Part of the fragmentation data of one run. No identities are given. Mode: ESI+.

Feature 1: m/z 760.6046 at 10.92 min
- 158.9639: I = 7
- 216.9214: I = 5
- 218.9205: I = 3
- 226.9516: I = 10
- 258.8931: I = 2
- 284.8110: I = 2
- 353.3084: I = 2
- 353.8130: I = 2
- 523.3274: I = 3
- 655.5291: I = 21
- 656.5283: I = 8
- 657.5422: I = 25
- 658.5505: I = 11
- 659.5536: I = 2
- 699.5200: I = 4
- 701.5377: I = 3
- 758.5979: I = 7
- 760.6093: I = 100

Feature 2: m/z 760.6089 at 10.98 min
- 158.9657: I = 3
- 216.9202: I = 3
- 218.9186: I = 2
- 226.9532: I = 7
- 237.1092: I = 2
- 295.1475: I = 2
- 456.3729: I = 2
- 474.3871: I = 2
- 522.3766: I = 2
- 655.5254: I = 16
- 656.5297: I = 6
- 657.5439: I = 24
- 658.5435: I = 6
- 659.5491: I = 4
- 699.5213: I = 2
- 758.5916: I = 10
- 758.6845: I = 2
- 760.6094: I = 100

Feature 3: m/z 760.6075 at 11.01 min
- 100.1128: I = 3
- 158.9635: I = 6
- 216.9239: I = 8
- 218.9181: I = 3
- 226.9525: I = 14
- 352.8032: I = 4
- 352.8986: I = 2
- 456.3709: I = 4
- 474.3753: I = 3
- 655.5211: I = 14
- 656.5337: I = 6
- 657.5409: I = 27
- 658.5433: I = 12
- 701.5262: I = 3
- 757.4721: I = 2
- 758.5893: I = 4
- 760.6094: I = 100

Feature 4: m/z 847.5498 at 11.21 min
- 523.3255: I = 6
- 779.5629: I = 100
- 780.5692: I = 49
- 781.5712: I = 12

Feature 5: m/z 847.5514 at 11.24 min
- 523.3254: I = 8
- 779.5630: I = 100
- 780.5665: I = 48
- 781.5710: I = 13

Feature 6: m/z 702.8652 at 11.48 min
- 90.9766: I = 11
- 158.9640: I = 30
- 226.9523: I = 100
- 362.9260: I = 15
- 430.9139: I = 7

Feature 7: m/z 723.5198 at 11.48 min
- 90.9762: I = 4
- 141.0529: I = 4
- 158.9642: I = 9
- 163.0393: I = 2
- 216.9235: I = 9
- 218.9226: I = 2
- 226.9531: I = 25
- 284.9123: I = 2
- 352.8986: I = 4
- 419.2797: I = 11
- 420.2790: I = 3
- 467.2771: I = 12
- 468.2832: I = 4
- 685.4365: I = 49
- 686.4407: I = 16
- 723.5175: I = 100

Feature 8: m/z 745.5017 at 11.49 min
- 83.0599: I = 17
- 135.0052: I = 4
- 158.9657: I = 8
- 200.9529: I = 22
- 216.9215: I = 5
- 226.9535: I = 21
- 301.2110: I = 6
- 336.9252: I = 14
- 349.2088: I = 6
- 404.9146: I = 4
- 441.2615: I = 24
- 442.2704: I = 4
- 445.2975: I = 4
- 489.2634: I = 22
- 490.2641: I = 5
- 745.5004: I = 100

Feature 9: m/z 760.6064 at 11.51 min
- 90.9754: I = 10
- 101.0719: I = 15
- 158.9636: I = 22
- 200.9550: I = 8
- 216.9245: I = 34
- 218.9202: I = 15
- 226.9525: I = 63
- 352.9012: I = 10
- 362.9276: I = 10
- 420.8850: I = 13
- 474.3765: I = 6
- 504.3649: I = 5
- 655.5248: I = 18
- 656.5297: I = 10
- 657.5404: I = 51
- 658.5479: I = 23
- 758.6031: I = 8
- 760.6108: I = 100

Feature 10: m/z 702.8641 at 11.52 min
- 90.9764: I = 11
- 158.9649: I = 29
- 226.9521: I = 100
- 362.9265: I = 16
- 430.9133: I = 4

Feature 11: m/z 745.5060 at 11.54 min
- 83.0599: I = 100
- 90.9758: I = 6
- 175.0352: I = 4
- 200.9529: I = 26
- 216.9243: I = 7
- 226.9519: I = 22
- 336.9293: I = 14
- 404.9138: I = 5
- 441.2590: I = 6
- 685.4348: I = 8
- 745.5023: I = 22

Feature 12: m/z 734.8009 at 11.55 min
- 90.9757: I = 9
- 158.9650: I = 38
- 200.9531: I = 4
- 226.9522: I = 100
- 294.9395: I = 5
- 362.9261: I = 17
- 732.5737: I = 6

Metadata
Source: Kyphosus sandwicensis
Mass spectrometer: maXis
Study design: Untargeted metabolomics of gut sections from Kyphosus fish fed monodiets of seaweeds (Sargassum, Gracilaria or a mixture) in captivity, compared with wild-caught fish. The design compares diets and gut sections.
Preparation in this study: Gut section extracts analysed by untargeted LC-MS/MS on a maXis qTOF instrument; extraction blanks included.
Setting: farmed
Material: stomach
Treatment: Sargassum diet
Data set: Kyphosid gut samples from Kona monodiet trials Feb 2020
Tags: fish, seaweed, digestion, metabolomics
